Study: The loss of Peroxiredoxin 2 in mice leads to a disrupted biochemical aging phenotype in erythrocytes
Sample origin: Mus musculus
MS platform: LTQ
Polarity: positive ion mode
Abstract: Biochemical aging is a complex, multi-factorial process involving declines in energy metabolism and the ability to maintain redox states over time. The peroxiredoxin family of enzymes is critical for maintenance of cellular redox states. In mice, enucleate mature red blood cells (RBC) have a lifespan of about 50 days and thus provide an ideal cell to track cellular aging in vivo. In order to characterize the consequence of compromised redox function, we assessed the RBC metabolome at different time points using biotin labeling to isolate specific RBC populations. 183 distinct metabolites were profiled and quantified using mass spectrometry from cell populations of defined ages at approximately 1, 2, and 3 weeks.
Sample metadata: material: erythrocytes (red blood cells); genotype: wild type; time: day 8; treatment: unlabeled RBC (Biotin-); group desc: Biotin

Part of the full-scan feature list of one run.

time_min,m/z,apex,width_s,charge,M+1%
4.85,779.1,3.1e5,2,-,-
4.85,644.9,3.1e5,3,1,48
4.85,561.7,2.9e5,2,-,-
4.85,568.1,2.5e5,2,1,49
4.85,649.3,1.0e5,2,-,-
4.85,667.8,2.6e5,2,1,45
4.85,574.3,1.9e5,2,-,-
4.85,796.7,1.9e5,2,-,-
4.85,805.4,1.5e5,2,-,-
4.85,664.3,1.5e5,2,-,-
4.85,656.9,1.4e5,2,-,-
4.85,661.3,1.4e5,2,-,-
4.85,581.5,1.2e5,2,-,-
4.85,980.3,9.8e4,2,-,-
4.85,671.4,8.7e4,2,-,-
4.86,674.4,3.2e5,2,1,43
4.86,593.2,2.7e5,2,-,-
4.86,681.6,2.6e5,2,-,-
4.86,696.3,2.4e5,2,1,66
4.86,586.9,2.3e5,2,-,-
4.86,689.0,2.3e5,1,1,62
4.86,587.8,2.0e5,2,-,-
4.86,682.6,2.0e5,2,1,27
4.86,814.2,1.2e5,1,1,57
4.86,823.3,1.1e5,2,-,-
4.86,600.4,9.6e4,2,-,-
4.87,703.8,2.8e5,1,-,-
4.87,612.1,1.6e5,2,-,-
4.87,618.4,1.6e5,2,-,-
4.87,599.4,1.5e5,2,-,-
4.87,711.0,1.1e5,2,-,-
4.87,718.3,8.6e4,2,-,-
4.89,186.2,4.7e5,2,1,17
4.91,404.0,8.5e4,2,1,38
4.92,225.2,1.6e5,2,-,-
4.92,218.0,9.7e4,2,-,-
4.92,304.3,9.3e4,2,1,30
4.93,344.3,2.5e5,2,-,-
4.93,288.3,1.9e5,2,1,23
4.94,542.2,1.0e5,2,1,32
4.95,377.2,9.4e4,2,1,32
4.97,347.0,1.7e5,2,-,-
4.97,346.1,1.3e5,2,-,-
4.99,370.3,9.6e4,2,1,34
5.02,332.2,1.5e5,4,-,-
5.03,248.0,2.6e5,1,1,16
5.03,231.2,1.0e5,4,-,-
5.03,253.2,8.5e4,2,-,-
5.04,316.3,8.5e4,3,-,-
5.05,292.0,4.5e5,2,1,17
5.05,372.3,2.8e5,2,1,24
5.05,297.2,1.9e5,2,1,19
5.06,300.2,4.1e5,2,1,23
5.07,232.1,4.7e5,2,1,16
5.07,263.9,3.0e5,2,1,16
5.07,269.2,2.2e5,2,1,21
5.07,215.1,1.5e5,2,-,-
5.07,398.3,1.3e5,2,-,-
5.08,302.3,4.9e5,2,1,20
5.08,254.1,1.6e5,2,-,-
5.08,285.9,1.6e5,2,1,24
5.08,291.2,9.1e4,2,-,-
5.08,237.2,8.4e4,3,-,-
5.09,424.4,2.7e5,2,1,26
5.09,448.3,2.3e5,2,1,35
5.09,431.4,4.9e5,2,-,-
5.09,474.0,2.5e5,1,1,33
5.10,432.0,3.4e6,2,1,26
5.10,437.2,5.6e5,2,1,26
5.10,446.1,1.4e5,2,1,38
5.10,851.9,8.4e4,2,1,26
5.11,234.0,1.2e5,4,-,-
5.11,217.1,9.4e4,5,-,-
5.11,813.3,9.3e4,2,1,65
5.11,239.2,8.2e4,3,-,-
5.11,814.7,8.0e4,4,-,-
5.11,400.4,2.0e6,1,1,27
5.11,418.3,1.3e5,4,-,-
5.12,426.4,1.2e6,1,1,26
5.12,417.0,2.3e5,2,-,-
5.12,415.9,2.1e5,1,-,-
5.12,419.1,2.9e5,7,1,29
5.14,261.9,4.1e6,1,1,14
5.14,245.1,1.2e6,2,-,-
5.14,267.1,8.7e5,1,1,16
5.14,510.7,3.1e5,1,1,31
5.14,684.8,1.5e5,2,-,-
5.15,216.1,1.1e5,3,-,-
5.15,244.2,1.1e5,4,-,-
5.15,362.1,1.4e5,2,1,31
5.15,367.3,8.5e4,2,-,-
5.16,428.4,8.8e5,2,1,26
5.16,319.3,8.2e4,3,-,-
5.17,246.0,6.7e6,2,1,15
5.17,277.9,4.2e6,2,1,18
5.17,229.1,1.8e6,2,1,15
5.17,283.2,1.4e6,2,1,17
5.17,277.3,1.2e6,2,-,-
5.17,228.4,4.7e5,2,-,-
5.17,251.2,3.7e5,2,1,15
5.17,542.2,1.8e5,2,-,-
5.17,259.9,1.3e5,2,-,-
5.17,510.4,8.6e4,1,1,46
5.18,762.3,3.1e5,2,1,40
5.18,354.2,1.7e7,2,1,17
5.18,359.3,4.3e6,2,1,18
5.18,336.8,6.0e5,2,1,19
5.19,384.2,2.9e5,3,-,-
5.19,389.3,1.8e5,2,-,-
5.19,732.3,1.6e5,2,1,22
5.20,376.4,2.0e5,2,-,-
5.20,645.4,1.8e5,2,-,-
5.20,324.3,2.8e7,2,1,21
5.20,647.1,2.8e6,2,1,41
5.20,346.3,2.5e6,2,1,23
5.20,669.2,1.6e6,2,1,38
5.20,646.2,7.5e5,2,-,-
5.20,668.2,4.9e5,2,-,-
5.20,345.3,3.4e5,2,-,-
5.20,322.4,3.0e5,2,-,-
5.20,991.5,2.0e5,1,-,-
5.20,383.0,2.0e5,2,-,-
5.20,341.2,1.2e5,2,-,-
5.20,378.6,1.1e5,1,-,-
5.21,382.3,1.1e5,2,-,-
5.21,764.1,9.4e4,4,1,54
5.21,321.3,8.2e4,2,-,-
5.22,746.3,1.1e6,2,1,35
5.22,777.9,2.6e5,2,1,43
5.22,768.5,1.2e5,1,1,31
5.22,245.4,8.7e4,4,-,-
5.22,276.0,1.1e5,2,1,31
5.24,760.3,1.3e5,2,1,41
5.24,358.1,8.0e4,2,-,-
5.24,260.0,4.0e5,2,1,21
5.24,297.2,1.9e5,2,1,21
5.24,259.3,1.4e5,3,-,-
5.24,243.2,1.4e5,2,-,-
5.24,367.3,1.4e5,2,-,-
5.24,362.1,1.1e5,2,-,-
5.24,258.1,1.1e5,2,-,-
5.24,660.2,8.3e4,2,1,32
5.25,292.0,1.3e5,2,-,-
5.26,546.2,1.1e5,2,1,50
5.26,774.3,1.4e5,2,1,29
5.26,272.1,8.9e4,2,-,-
5.28,329.9,8.3e5,2,1,23
5.28,322.3,2.3e5,2,-,-
5.28,752.9,2.0e5,2,1,35
5.28,335.2,1.9e5,2,-,-
5.28,329.2,1.9e5,2,-,-
5.28,747.3,1.9e5,2,1,56
5.28,313.1,1.8e5,2,-,-
5.28,372.1,1.1e5,2,1,32
5.29,419.0,1.3e6,5,1,26
5.29,859.0,4.4e5,3,1,50
5.29,441.3,3.3e5,6,1,30
5.29,852.1,8.5e4,2,-,-
5.29,435.8,4.3e5,3,1,19
5.29,853.7,1.8e5,4,1,80
5.29,290.1,1.4e5,2,-,-
5.30,279.0,9.7e5,2,1,17
5.30,852.9,2.0e5,4,-,-
5.30,301.2,1.7e5,2,-,-
5.30,719.0,1.6e5,3,1,34
5.30,337.9,1.5e5,2,-,-
5.30,295.4,1.1e5,4,-,-
5.30,713.3,1.0e5,1,1,48
5.30,477.9,2.3e5,5,-,-
5.30,434.2,1.3e5,6,-,-
5.30,476.1,1.1e5,4,-,-
5.31,274.0,7.4e5,2,1,18
5.31,257.2,3.0e5,2,-,-
5.31,435.0,2.7e5,6,-,-
5.31,399.2,2.5e5,2,-,-
5.31,311.2,2.2e5,2,1,27
5.31,306.0,1.5e5,2,-,-
5.31,728.8,1.2e5,2,-,-
5.31,386.2,1.1e5,3,-,-
5.31,421.1,9.4e4,4,-,-
5.32,273.3,1.0e5,4,-,-
5.32,200.2,9.1e4,4,-,-
5.35,376.0,1.8e5,2,1,27
5.35,381.2,1.1e5,3,-,-
5.35,292.0,1.1e5,2,-,-
5.35,400.1,6.1e5,2,1,34
5.35,290.0,3.0e5,2,1,23
5.35,405.3,1.8e5,2,1,29
5.37,396.2,8.0e5,3,1,28
5.37,300.1,9.6e4,7,-,-
5.37,550.7,1.5e5,2,1,51
5.37,344.1,1.2e5,2,-,-
5.37,500.1,9.1e4,2,1,40
5.37,379.4,8.7e4,3,-,-
5.38,520.1,4.7e5,2,1,27
5.38,304.0,4.3e5,2,-,-
5.38,380.1,2.0e5,2,-,-
5.38,525.4,1.8e5,2,-,-
5.38,302.1,1.5e5,2,-,-
5.38,288.1,1.4e5,2,-,-
5.38,426.2,1.2e5,3,-,-
5.38,382.2,1.0e5,6,-,-
5.39,798.3,3.5e5,3,1,54
5.39,815.5,1.4e5,14,1,61
5.39,820.5,1.4e5,4,1,54
5.39,784.4,8.5e4,2,-,-
5.40,214.3,3.2e5,2,1,18
5.40,414.2,1.1e5,2,-,-
5.41,352.2,1.0e5,2,-,-
5.41,348.1,9.5e4,2,-,-
5.42,472.1,5.0e5,2,1,33
5.42,477.4,1.9e5,2,-,-
5.42,380.2,1.9e5,2,-,-
5.42,400.1,1.4e5,3,-,-
5.43,526.2,1.3e6,2,1,28
5.43,548.3,2.2e5,2,-,-
5.43,444.1,1.4e5,4,-,-
5.43,568.3,8.2e4,2,1,43
5.43,566.3,1.6e5,2,1,29
5.44,502.1,3.2e6,2,1,28
5.44,544.3,5.3e5,2,1,31
5.44,524.2,4.5e5,2,-,-
5.44,470.2,3.3e5,2,1,29
5.44,460.3,9.5e4,2,1,33
5.44,450.1,8.3e4,3,-,-
5.45,520.3,7.2e5,2,1,29
5.45,542.3,1.9e5,2,-,-
5.45,438.2,8.8e4,3,-,-
5.45,478.1,3.1e5,2,1,21
5.45,810.5,1.1e5,2,1,78
5.46,426.1,4.2e5,6,-,-
5.46,722.4,1.5e5,2,1,53
5.46,766.4,1.2e5,2,1,35
5.46,414.2,9.8e5,2,1,28
5.46,590.3,3.4e5,2,1,40
5.46,634.4,3.0e5,2,1,39
5.46,530.2,1.9e5,3,1,33
5.46,678.3,1.7e5,2,1,51
5.46,413.5,1.3e5,2,-,-
5.47,458.2,7.5e5,2,1,29
5.47,546.3,3.5e5,2,1,36
5.47,528.2,2.7e5,2,1,37
5.47,463.4,2.5e5,2,1,37
5.47,507.4,1.8e5,2,1,29
5.47,382.2,1.6e5,1,1,31
5.47,318.2,1.4e5,3,1,35
5.47,551.4,1.1e5,2,-,-
5.48,323.6,6.0e5,2,-,-
5.48,370.3,2.3e5,1,1,25
5.48,307.0,1.7e6,2,1,19
5.48,470.1,4.8e5,2,1,28
5.48,329.2,3.9e5,2,-,-
5.48,365.8,3.6e5,2,-,-
5.48,324.3,3.6e5,2,-,-
5.48,322.4,1.3e5,2,-,-
5.48,629.9,8.2e4,3,-,-
5.49,475.4,9.0e4,2,-,-
5.50,828.5,1.4e5,2,1,56
5.50,830.6,8.0e4,2,1,56
5.50,302.1,1.1e5,2,-,-
5.50,200.9,8.3e4,21,-,-
5.51,434.4,9.2e4,7,-,-
5.52,496.3,7.3e5,2,1,25
5.52,454.1,3.5e5,2,1,21
5.52,427.5,3.0e5,3,-,-
5.52,518.3,2.5e5,2,-,-
5.52,420.2,2.3e5,2,1,28
5.52,433.3,1.8e5,3,-,-
5.52,425.4,1.5e5,3,-,-
5.52,367.2,1.4e5,5,-,-
5.52,472.2,1.1e5,3,1,41
5.52,431.4,9.1e4,7,1,44
5.52,428.2,7.2e5,3,1,29
5.53,802.4,6.4e5,4,1,43
5.53,362.1,5.3e5,3,1,22
5.53,361.5,1.5e5,3,-,-
5.53,345.1,1.4e5,3,-,-
5.54,522.3,4.3e5,2,1,32
5.54,530.2,1.2e6,2,1,29
5.54,824.5,1.1e6,2,1,42
5.54,544.3,6.8e5,2,1,30
5.54,480.2,3.2e5,2,1,36
5.54,872.5,2.4e5,2,1,52
5.54,552.3,2.1e5,2,1,31
5.54,332.1,2.0e5,2,1,32
5.54,850.4,1.3e5,7,1,74
5.54,679.8,1.3e5,2,-,-
5.54,648.3,1.1e5,2,1,62
5.54,837.6,1.0e5,3,1,51
5.54,663.3,9.2e4,3,1,52
5.54,594.3,8.0e4,2,1,53
5.55,518.3,1.3e6,1,1,27
5.55,464.1,4.4e5,3,1,25
5.55,809.6,1.9e5,2,-,-
5.55,356.2,1.4e5,4,-,-
5.55,469.4,1.4e5,2,-,-
5.55,812.3,1.2e5,2,-,-
5.55,846.5,9.3e4,2,-,-
5.55,806.5,8.4e4,2,-,-
5.55,161.0,8.3e4,40,-,-
5.56,496.4,1.4e6,1,1,26
5.56,849.5,1.4e5,3,-,-
5.56,243.3,8.2e4,2,-,-
5.56,340.2,1.2e5,2,-,-
5.56,626.0,1.1e5,5,1,37
5.56,292.2,1.0e5,2,-,-
5.56,380.2,8.1e4,2,-,-
5.57,454.1,1.5e5,3,-,-
5.57,336.2,9.9e4,3,-,-
5.57,665.5,8.8e4,2,1,51
5.58,442.1,2.9e6,2,1,28
5.58,447.3,4.8e5,2,1,29
5.58,441.5,3.4e5,2,-,-
5.58,848.5,2.1e5,4,-,-
5.58,484.0,9.7e4,2,-,-
5.58,826.4,3.9e5,4,1,53
5.58,522.4,2.7e5,2,1,32
5.58,345.6,9.0e4,1,-,-
5.59,346.2,1.1e5,3,-,-
5.59,270.3,1.1e5,2,-,-
5.59,787.5,1.2e5,4,1,61
5.60,650.4,1.6e5,2,1,52
5.60,694.7,9.6e4,4,-,-
5.60,704.4,8.8e4,2,1,36
5.61,463.6,6.4e5,2,1,24
5.61,429.4,5.8e5,2,1,36
5.61,446.6,1.5e5,3,-,-
5.61,915.0,1.5e5,2,1,50
5.61,469.4,1.4e5,2,-,-
5.61,478.1,9.9e4,3,-,-
5.61,445.3,8.5e4,4,-,-
5.62,446.2,1.3e5,2,-,-
5.62,404.1,1.2e5,2,-,-
5.62,652.2,9.2e4,6,-,-
5.63,812.2,9.4e4,8,-,-
5.63,456.2,1.9e7,2,1,27
5.63,898.4,8.7e5,2,1,49
5.63,897.4,6.2e5,2,-,-
5.63,439.2,4.9e5,2,1,33
5.63,891.9,2.0e5,2,1,89
5.63,723.3,8.5e4,3,1,51
5.64,461.3,3.1e6,2,1,28
5.64,497.9,4.5e5,2,1,39
5.64,890.4,8.5e4,2,-,-
5.65,752.5,1.9e5,2,1,30
5.65,852.4,1.1e5,5,-,-
5.67,330.1,2.2e5,2,1,28
5.68,329.4,8.5e4,2,-,-
5.68,828.4,2.3e5,4,1,45
5.68,781.4,1.5e5,4,1,37
5.68,784.5,8.0e4,4,1,44
5.69,850.5,1.8e5,6,1,55
5.69,784.0,1.0e5,4,-,-
5.71,470.1,2.8e6,2,1,29
5.71,475.3,4.3e5,2,1,32
5.72,458.2,9.2e4,2,-,-
5.72,848.5,2.0e5,4,1,47
5.73,826.4,3.7e5,3,1,45
5.73,810.6,2.2e5,3,1,49
5.73,384.2,1.1e5,4,1,39
5.74,524.4,5.7e5,2,1,31
5.74,546.3,1.9e5,3,-,-
5.74,548.1,3.4e5,2,1,36
5.74,563.3,2.2e5,2,1,41
5.74,547.4,1.4e5,2,-,-
5.74,482.2,8.4e4,4,-,-
5.74,399.1,8.2e4,2,-,-
5.76,839.6,1.3e5,4,-,-
5.76,812.6,9.9e4,7,-,-
5.76,836.5,9.2e4,9,-,-
5.77,102.2,4.1e5,47,-,-
5.77,824.6,9.2e4,10,-,-
5.78,440.0,5.0e5,2,1,36
5.78,386.0,8.5e4,3,-,-
5.79,370.1,3.2e5,2,1,24
5.80,130.2,1.0e5,47,-,-
5.80,484.1,3.3e6,2,1,28
5.80,489.4,5.7e5,2,1,29
5.80,525.9,8.9e4,2,1,40
5.81,868.6,1.0e5,4,1,31
5.83,806.3,9.7e4,6,-,-
5.84,370.0,6.9e5,2,1,25
5.84,375.3,9.8e4,3,1,39
5.86,374.0,9.4e4,2,-,-
5.86,823.6,9.0e4,5,-,-
5.86,284.3,8.9e4,2,1,29
5.86,419.1,2.5e5,15,-,-
5.86,835.6,1.6e5,3,-,-
5.86,453.5,8.5e4,2,-,-
5.86,435.3,8.3e4,4,-,-
5.87,697.4,2.9e5,2,1,45
5.87,809.5,1.2e5,4,-,-
5.87,431.3,1.1e5,2,1,41
5.88,675.4,2.9e5,3,1,36
5.88,848.5,2.1e5,3,1,58
5.88,826.4,2.7e5,4,-,-
5.89,498.1,3.6e5,3,-,-
5.89,406.4,2.1e5,3,-,-
5.89,503.4,8.7e4,3,-,-
5.90,797.4,5.1e6,3,-,-
